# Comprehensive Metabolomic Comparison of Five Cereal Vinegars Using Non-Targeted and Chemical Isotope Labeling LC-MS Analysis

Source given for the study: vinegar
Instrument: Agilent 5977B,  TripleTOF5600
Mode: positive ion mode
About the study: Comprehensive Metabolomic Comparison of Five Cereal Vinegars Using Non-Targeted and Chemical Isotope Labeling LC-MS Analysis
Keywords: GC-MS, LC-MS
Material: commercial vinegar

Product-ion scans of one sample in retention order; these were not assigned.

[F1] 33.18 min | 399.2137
medium [5-30%]: m/z 101.0591, 149.0245, 287.0962, 111.0440, 83.0496, 71.0847, 175.0042, 129.0553
tall [30-100%]: m/z 399.2084, 213.1333

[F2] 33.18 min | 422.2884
medium [5-30%]: m/z 195.1247, 89.0671, 109.1085
tall [30-100%]: m/z 149.0246, 127.1095

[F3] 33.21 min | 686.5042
medium [5-30%]: m/z 341.0103, 430.0757, 343.0260, 341.0372, 669.4654, 342.9986, 73.0486, 429.0758, 429.0934, 149.0671, 222.0751, 209.0354, 223.0762, 686.5138, 268.9977, 221.0797, 447.1143
tall [30-100%]: m/z 431.0931, 255.2406, 342.0204

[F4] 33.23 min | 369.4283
short [0-5%]: m/z 219.0883, 201.0515, 95.0823, 80.9589, 60.0856, 121.0316
medium [5-30%]: m/z 324.3376, 276.0843, 147.1193
tall [30-100%]: m/z 369.4231

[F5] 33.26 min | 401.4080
medium [5-30%]: m/z 338.3387, 109.0974, 81.0754, 177.1615
tall [30-100%]: m/z 310.3125, 293.2852

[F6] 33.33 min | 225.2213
medium [5-30%]: m/z 118.9931, 135.0070
tall [30-100%]: m/z 192.9941, 209.0303

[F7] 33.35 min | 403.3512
medium [5-30%]: m/z 111.0088, 385.0676, 368.0489, 296.0688, 259.1503, 68.9981, 87.0147, 282.2746, 217.0245, 367.0646, 341.0831, 284.2830, 245.1334, 213.0748, 179.0508, 361.2255
tall [30-100%]: m/z 129.0166, 185.0787, 139.0013, 385.0839, 295.0889, 157.0154, 313.1006

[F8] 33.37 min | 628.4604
medium [5-30%]: m/z 283.0412, 404.1109, 223.0616, 169.1882, 356.0773, 134.0535, 133.0847, 73.0271, 443.2407, 371.1045
tall [30-100%]: m/z 628.4679, 516.2513, 404.1208

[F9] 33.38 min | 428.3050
short [0-5%]: m/z 283.1781, 256.2634, 184.8862, 383.1186, 365.3495
medium [5-30%]: m/z 293.1183, 309.2685, 316.1287, 282.2758, 87.0455, 227.2107, 336.3324
tall [30-100%]: m/z 428.3071

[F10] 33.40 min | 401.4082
medium [5-30%]: m/z 293.2840, 275.2678, 356.1087
tall [30-100%]: m/z 310.3114

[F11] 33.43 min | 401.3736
short [0-5%]: m/z 310.2693
medium [5-30%]: m/z 293.2850, 275.2727, 135.1198
tall [30-100%]: m/z 310.3069

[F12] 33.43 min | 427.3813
tall [30-100%]: m/z 301.1434
